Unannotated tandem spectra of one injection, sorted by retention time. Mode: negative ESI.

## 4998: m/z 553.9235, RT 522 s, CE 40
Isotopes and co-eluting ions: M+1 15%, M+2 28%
Strong (above 25% of base peak) at m/z 202.0788	203.0864	201.0709.
Medium (5-25%) at m/z 61.9885.
Weak (below 5%) at m/z 119.9474	145.0050.

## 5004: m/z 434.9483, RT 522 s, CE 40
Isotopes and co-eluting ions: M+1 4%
Strong (above 25% of base peak) at m/z 202.0788	203.0872	201.0717.
Medium (5-25%) at m/z 188.9389	270.9422	206.9505	352.9452.

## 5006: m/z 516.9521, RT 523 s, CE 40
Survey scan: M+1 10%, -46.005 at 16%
Strong (above 25% of base peak) at m/z 202.0788	203.0873	201.0717.
Medium (5-25%) at m/z 188.9396	352.9479.

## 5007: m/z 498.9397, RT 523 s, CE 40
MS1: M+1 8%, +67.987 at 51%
Strong (above 25% of base peak) at m/z 202.0788	203.0870.
Medium (5-25%) at m/z 201.0714	61.9884	146.9665.

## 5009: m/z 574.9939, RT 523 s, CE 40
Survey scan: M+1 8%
Strong (above 25% of base peak) at m/z 202.0788	203.0870.
Medium (5-25%) at m/z 201.0716	246.9830	328.9833.
Weak (below 5%) at m/z 61.9883.

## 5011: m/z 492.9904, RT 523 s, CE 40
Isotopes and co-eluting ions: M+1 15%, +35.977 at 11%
Strong (above 25% of base peak) at m/z 202.0788	203.0870	201.0716.
Medium (5-25%) at m/z 59.0140	246.9827	141.0180	328.9867.

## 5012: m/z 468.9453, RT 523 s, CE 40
Strong (above 25% of base peak) at m/z 202.0788	203.0872.
Medium (5-25%) at m/z 201.0716	59.0138.
Weak (below 5%) at m/z 141.0161	116.9728.

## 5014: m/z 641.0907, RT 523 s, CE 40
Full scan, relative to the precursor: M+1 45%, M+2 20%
Strong (above 25% of base peak) at m/z 202.0788	203.0869	201.0715.
Medium (5-25%) at m/z 61.9885.

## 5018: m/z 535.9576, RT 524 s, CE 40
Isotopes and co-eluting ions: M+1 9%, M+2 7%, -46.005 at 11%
Strong (above 25% of base peak) at m/z 202.0788	203.0866.
Medium (5-25%) at m/z 201.0715	61.9885.

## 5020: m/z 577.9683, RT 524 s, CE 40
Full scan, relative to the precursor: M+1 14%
Strong (above 25% of base peak) at m/z 202.0788	203.0870	201.0714.
Medium (5-25%) at m/z 61.9885	331.9586.
Weak (below 5%) at m/z 249.9560.

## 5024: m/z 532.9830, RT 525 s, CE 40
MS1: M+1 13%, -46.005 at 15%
Strong (above 25% of base peak) at m/z 202.0788	203.0872.
Medium (5-25%) at m/z 201.0717.
Weak (below 5%) at m/z 61.9885	270.9390.

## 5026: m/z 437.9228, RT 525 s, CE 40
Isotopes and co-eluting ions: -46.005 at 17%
Strong (above 25% of base peak) at m/z 202.0788	203.0868.
Medium (5-25%) at m/z 201.0715	61.9885.
Weak (below 5%) at m/z 355.9201.

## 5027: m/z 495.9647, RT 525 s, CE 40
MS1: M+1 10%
Strong (above 25% of base peak) at m/z 202.0788	203.0869	201.0717.
Medium (5-25%) at m/z 61.9883.
Weak (below 5%) at m/z 202.1029.

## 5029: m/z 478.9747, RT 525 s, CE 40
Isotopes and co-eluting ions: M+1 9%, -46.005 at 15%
Strong (above 25% of base peak) at m/z 202.0788	203.0872	201.0715.

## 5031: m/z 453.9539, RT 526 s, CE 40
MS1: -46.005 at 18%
Strong (above 25% of base peak) at m/z 202.0788	203.0871	201.0723.
Medium (5-25%) at m/z 61.9884.
Weak (below 5%) at m/z 289.9474.

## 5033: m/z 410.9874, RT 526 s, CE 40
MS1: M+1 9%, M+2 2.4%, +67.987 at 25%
Strong (above 25% of base peak) at m/z 202.0788	203.0871	246.9814	201.0712	59.0138.
Medium (5-25%) at m/z 141.0169	328.9846	202.1031.
Weak (below 5%) at m/z 246.8978.

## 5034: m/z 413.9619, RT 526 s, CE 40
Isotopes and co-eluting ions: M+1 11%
Strong (above 25% of base peak) at m/z 202.0788	203.0871	61.9884.
Medium (5-25%) at m/z 201.0717	249.9567	143.9915	331.9612.
Weak (below 5%) at m/z 202.1029.

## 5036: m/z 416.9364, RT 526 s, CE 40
Strong (above 25% of base peak) at m/z 202.0788	203.0872	201.0720.
Medium (5-25%) at m/z 61.9885	146.9659.

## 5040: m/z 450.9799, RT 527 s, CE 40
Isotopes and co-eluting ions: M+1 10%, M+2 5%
Strong (above 25% of base peak) at m/z 202.0788	203.0869.
Medium (5-25%) at m/z 201.0715	59.0140	188.9404	204.9715	246.9826.
Weak (below 5%) at m/z 270.9430	352.9438.

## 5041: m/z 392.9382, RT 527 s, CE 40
Strong (above 25% of base peak) at m/z 202.0788	203.0869.
Medium (5-25%) at m/z 201.0726	188.9397	202.0558	310.9351	61.9883	206.9500.
Weak (below 5%) at m/z 228.9319.

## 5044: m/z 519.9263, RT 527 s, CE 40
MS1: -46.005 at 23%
Strong (above 25% of base peak) at m/z 202.0788	203.0864.
Medium (5-25%) at m/z 201.0715	61.9883.
Weak (below 5%) at m/z 355.9201.

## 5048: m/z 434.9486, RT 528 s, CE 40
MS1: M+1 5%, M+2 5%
Strong (above 25% of base peak) at m/z 202.0788	203.0870.
Medium (5-25%) at m/z 201.0723	188.9403	352.9460	270.9434	206.9504.

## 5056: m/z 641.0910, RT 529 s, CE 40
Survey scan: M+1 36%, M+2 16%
Strong (above 25% of base peak) at m/z 202.0788	203.0868	201.0711.
Medium (5-25%) at m/z 61.9885.

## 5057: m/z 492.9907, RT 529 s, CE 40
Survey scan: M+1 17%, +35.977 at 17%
Strong (above 25% of base peak) at m/z 202.0788	203.0868.
Medium (5-25%) at m/z 201.0712	61.9883	59.0139	141.0167.

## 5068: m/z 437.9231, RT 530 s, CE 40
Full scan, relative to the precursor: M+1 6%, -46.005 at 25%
Strong (above 25% of base peak) at m/z 202.0788	203.0868.
Medium (5-25%) at m/z 201.0712	61.9885.

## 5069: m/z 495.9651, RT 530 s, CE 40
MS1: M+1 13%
Strong (above 25% of base peak) at m/z 202.0788	203.0866	201.0716.
Medium (5-25%) at m/z 61.9884.
Weak (below 5%) at m/z 202.1030.

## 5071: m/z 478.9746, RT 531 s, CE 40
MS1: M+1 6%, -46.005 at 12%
Strong (above 25% of base peak) at m/z 202.0788	203.0869	201.0717.

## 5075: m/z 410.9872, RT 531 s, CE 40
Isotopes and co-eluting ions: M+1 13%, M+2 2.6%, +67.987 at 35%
Strong (above 25% of base peak) at m/z 202.0788	203.0869.
Medium (5-25%) at m/z 201.0713	246.9815	59.0138	141.0178.

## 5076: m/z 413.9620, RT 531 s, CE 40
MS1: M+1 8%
Strong (above 25% of base peak) at m/z 202.0788	203.0870.
Medium (5-25%) at m/z 201.0713	61.9885.
Weak (below 5%) at m/z 249.9559.

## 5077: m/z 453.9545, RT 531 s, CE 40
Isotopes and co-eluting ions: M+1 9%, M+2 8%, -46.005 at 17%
Strong (above 25% of base peak) at m/z 202.0788	203.0869	201.0720.
Medium (5-25%) at m/z 61.9884.

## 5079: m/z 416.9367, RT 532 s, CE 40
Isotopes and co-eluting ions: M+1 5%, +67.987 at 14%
Strong (above 25% of base peak) at m/z 202.0788	203.0868	201.0715.
Medium (5-25%) at m/z 61.9885.

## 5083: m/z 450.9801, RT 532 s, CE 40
Strong (above 25% of base peak) at m/z 202.0788	203.0868	201.0713.

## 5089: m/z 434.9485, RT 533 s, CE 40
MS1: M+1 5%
Strong (above 25% of base peak) at m/z 202.0788	203.0870	201.0718.
Medium (5-25%) at m/z 188.9399	270.9435.

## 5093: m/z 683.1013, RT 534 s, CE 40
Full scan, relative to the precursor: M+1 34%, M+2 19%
Strong (above 25% of base peak) at m/z 202.0788	203.0870.
Medium (5-25%) at m/z 201.0718.

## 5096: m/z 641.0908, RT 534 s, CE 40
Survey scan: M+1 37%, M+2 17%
Strong (above 25% of base peak) at m/z 202.0788	203.0872	201.0715.
Weak (below 5%) at m/z 61.9886.

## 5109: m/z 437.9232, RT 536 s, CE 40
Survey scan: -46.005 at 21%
Strong (above 25% of base peak) at m/z 202.0788	203.0872.
Medium (5-25%) at m/z 201.0713	61.9884	202.1030.

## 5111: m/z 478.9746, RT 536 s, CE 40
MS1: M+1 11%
Strong (above 25% of base peak) at m/z 202.0788	203.0867.
Medium (5-25%) at m/z 201.0710.
Weak (below 5%) at m/z 478.9772.

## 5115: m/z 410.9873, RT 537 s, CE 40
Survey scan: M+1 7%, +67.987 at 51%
Strong (above 25% of base peak) at m/z 202.0788	203.0868.
Medium (5-25%) at m/z 201.0716	246.9806	59.0139	141.0174.
Weak (below 5%) at m/z 246.8994	188.9402.

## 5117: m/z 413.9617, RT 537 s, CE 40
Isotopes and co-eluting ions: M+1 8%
Strong (above 25% of base peak) at m/z 202.0788	203.0868.
Medium (5-25%) at m/z 201.0720	61.9883.
Weak (below 5%) at m/z 143.9917	202.1029.

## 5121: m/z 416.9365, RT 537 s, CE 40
Strong (above 25% of base peak) at m/z 202.0788	203.0869.
Medium (5-25%) at m/z 201.0718	61.9886	146.9665.

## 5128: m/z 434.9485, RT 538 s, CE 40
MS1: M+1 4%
Strong (above 25% of base peak) at m/z 202.0788	203.0869.
Medium (5-25%) at m/z 201.0715	188.9400.

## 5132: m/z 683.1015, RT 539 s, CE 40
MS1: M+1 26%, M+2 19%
Strong (above 25% of base peak) at m/z 202.0788	203.0867.
Medium (5-25%) at m/z 201.0717.

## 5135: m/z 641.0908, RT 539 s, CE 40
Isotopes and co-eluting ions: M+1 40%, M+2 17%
Strong (above 25% of base peak) at m/z 202.0788	203.0868	201.0715.
Medium (5-25%) at m/z 61.9886.

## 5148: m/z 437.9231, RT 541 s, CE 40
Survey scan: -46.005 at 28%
Strong (above 25% of base peak) at m/z 202.0788	203.0870.
Medium (5-25%) at m/z 201.0716	61.9886.

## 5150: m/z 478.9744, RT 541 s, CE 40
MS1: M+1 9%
Strong (above 25% of base peak) at m/z 202.0788	203.0868.
Medium (5-25%) at m/z 201.0717.

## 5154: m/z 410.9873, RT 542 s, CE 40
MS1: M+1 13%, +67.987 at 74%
Strong (above 25% of base peak) at m/z 202.0788	203.0868.
Medium (5-25%) at m/z 201.0720	59.0138	246.9814	141.0173.

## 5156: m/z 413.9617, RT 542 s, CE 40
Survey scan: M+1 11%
Strong (above 25% of base peak) at m/z 202.0788	203.0868.
Medium (5-25%) at m/z 201.0716	61.9883.

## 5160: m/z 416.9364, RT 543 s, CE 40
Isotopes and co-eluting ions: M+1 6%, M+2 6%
Strong (above 25% of base peak) at m/z 202.0788	203.0869.
Medium (5-25%) at m/z 201.0717	61.9886	146.9668.

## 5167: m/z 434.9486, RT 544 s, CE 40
Strong (above 25% of base peak) at m/z 202.0788	203.0868.
Medium (5-25%) at m/z 201.0712	188.9402.

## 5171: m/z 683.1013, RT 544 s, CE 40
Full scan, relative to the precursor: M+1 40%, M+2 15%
Strong (above 25% of base peak) at m/z 202.0788	203.0869.
Medium (5-25%) at m/z 201.0716.

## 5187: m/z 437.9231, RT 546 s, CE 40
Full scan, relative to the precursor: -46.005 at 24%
Strong (above 25% of base peak) at m/z 202.0788	203.0867.
Medium (5-25%) at m/z 201.0717	61.9886.

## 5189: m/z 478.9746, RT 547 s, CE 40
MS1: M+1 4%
Strong (above 25% of base peak) at m/z 202.0788	203.0869.
Medium (5-25%) at m/z 201.0713.

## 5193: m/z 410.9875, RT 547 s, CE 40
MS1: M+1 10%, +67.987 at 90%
Strong (above 25% of base peak) at m/z 202.0788	203.0866.
Medium (5-25%) at m/z 201.0720	59.0138	246.9819.
Weak (below 5%) at m/z 141.0168.

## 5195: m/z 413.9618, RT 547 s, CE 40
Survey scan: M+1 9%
Strong (above 25% of base peak) at m/z 202.0788	203.0870.
Medium (5-25%) at m/z 201.0724	61.9884.

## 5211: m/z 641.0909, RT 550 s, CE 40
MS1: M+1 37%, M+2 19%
Strong (above 25% of base peak) at m/z 202.0788	203.0871.
Medium (5-25%) at m/z 201.0713	61.9886.

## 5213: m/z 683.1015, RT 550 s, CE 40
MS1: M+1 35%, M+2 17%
Strong (above 25% of base peak) at m/z 202.0788	203.0867.
Medium (5-25%) at m/z 201.0715.
Weak (below 5%) at m/z 202.1031.

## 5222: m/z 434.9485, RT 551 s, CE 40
Strong (above 25% of base peak) at m/z 202.0788	203.0871.
Medium (5-25%) at m/z 201.0717.

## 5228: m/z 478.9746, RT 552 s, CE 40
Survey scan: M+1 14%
Strong (above 25% of base peak) at m/z 202.0788	203.0870	201.0715.
Medium (5-25%) at m/z 202.1030.

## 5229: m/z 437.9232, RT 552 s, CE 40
Strong (above 25% of base peak) at m/z 202.0788	203.0870	201.0715.
Medium (5-25%) at m/z 61.9885.

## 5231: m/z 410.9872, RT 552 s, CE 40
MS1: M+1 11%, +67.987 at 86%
Strong (above 25% of base peak) at m/z 202.0788	203.0869.
Medium (5-25%) at m/z 201.0726	246.9817	59.0140	141.0172.

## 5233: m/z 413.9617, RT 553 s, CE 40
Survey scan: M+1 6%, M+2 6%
Strong (above 25% of base peak) at m/z 202.0788	203.0871	201.0716.
Medium (5-25%) at m/z 61.9884.

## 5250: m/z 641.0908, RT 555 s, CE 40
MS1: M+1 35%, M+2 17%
Strong (above 25% of base peak) at m/z 202.0788	203.0867.
Medium (5-25%) at m/z 201.0718	61.9886.

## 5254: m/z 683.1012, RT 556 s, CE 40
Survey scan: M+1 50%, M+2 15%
Strong (above 25% of base peak) at m/z 202.0788	203.0865.
Medium (5-25%) at m/z 201.0715.
Weak (below 5%) at m/z 61.9885.

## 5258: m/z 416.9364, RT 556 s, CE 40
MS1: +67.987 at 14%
Strong (above 25% of base peak) at m/z 202.0788	203.0868.
Medium (5-25%) at m/z 201.0719	61.9886.
Weak (below 5%) at m/z 146.9658.

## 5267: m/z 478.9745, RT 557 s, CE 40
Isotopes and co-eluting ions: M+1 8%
Strong (above 25% of base peak) at m/z 202.0788	203.0869	201.0712.

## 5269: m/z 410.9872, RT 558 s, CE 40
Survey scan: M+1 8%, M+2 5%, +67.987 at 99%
Strong (above 25% of base peak) at m/z 202.0788	203.0868.
Medium (5-25%) at m/z 201.0717	246.9816	59.0140	141.0168.

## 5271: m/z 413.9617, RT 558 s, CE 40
Strong (above 25% of base peak) at m/z 202.0788	203.0871.
Medium (5-25%) at m/z 201.0720	61.9885.
Weak (below 5%) at m/z 202.1029	249.9566.

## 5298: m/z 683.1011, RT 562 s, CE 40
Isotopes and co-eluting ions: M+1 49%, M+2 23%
Strong (above 25% of base peak) at m/z 202.0788	203.0868.
Medium (5-25%) at m/z 201.0720.

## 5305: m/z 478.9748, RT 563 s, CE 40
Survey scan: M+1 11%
Strong (above 25% of base peak) at m/z 202.0788	203.0869.
Medium (5-25%) at m/z 201.0718.

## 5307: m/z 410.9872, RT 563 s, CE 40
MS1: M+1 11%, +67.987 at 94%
Strong (above 25% of base peak) at m/z 202.0788	203.0870.
Medium (5-25%) at m/z 201.0721	59.0140	246.9822	141.0169.
Weak (below 5%) at m/z 202.1030.

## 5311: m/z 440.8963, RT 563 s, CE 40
Strong (above 25% of base peak) at m/z 202.0788	203.0868.
Medium (5-25%) at m/z 201.0715.
Weak (below 5%) at m/z 61.9886	202.1031.

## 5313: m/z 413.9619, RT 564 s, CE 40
Strong (above 25% of base peak) at m/z 202.0788	203.0866	201.0715.
Medium (5-25%) at m/z 61.9883.

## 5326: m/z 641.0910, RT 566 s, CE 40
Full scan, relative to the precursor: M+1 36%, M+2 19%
Strong (above 25% of base peak) at m/z 202.0788	203.0868	201.0714.
Medium (5-25%) at m/z 61.9884.

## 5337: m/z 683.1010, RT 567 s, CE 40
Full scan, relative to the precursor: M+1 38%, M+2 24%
Strong (above 25% of base peak) at m/z 202.0788	203.0870	201.0719.

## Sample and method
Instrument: Thermo Orbitrap Exploris 120
Run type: pooled QC
Sample: material: Tumor cells; chromatography: HILIC; Atlantis Premier BEH Z-HILIC Column (2.1 × 100 mm, 1.7 μm)
Study: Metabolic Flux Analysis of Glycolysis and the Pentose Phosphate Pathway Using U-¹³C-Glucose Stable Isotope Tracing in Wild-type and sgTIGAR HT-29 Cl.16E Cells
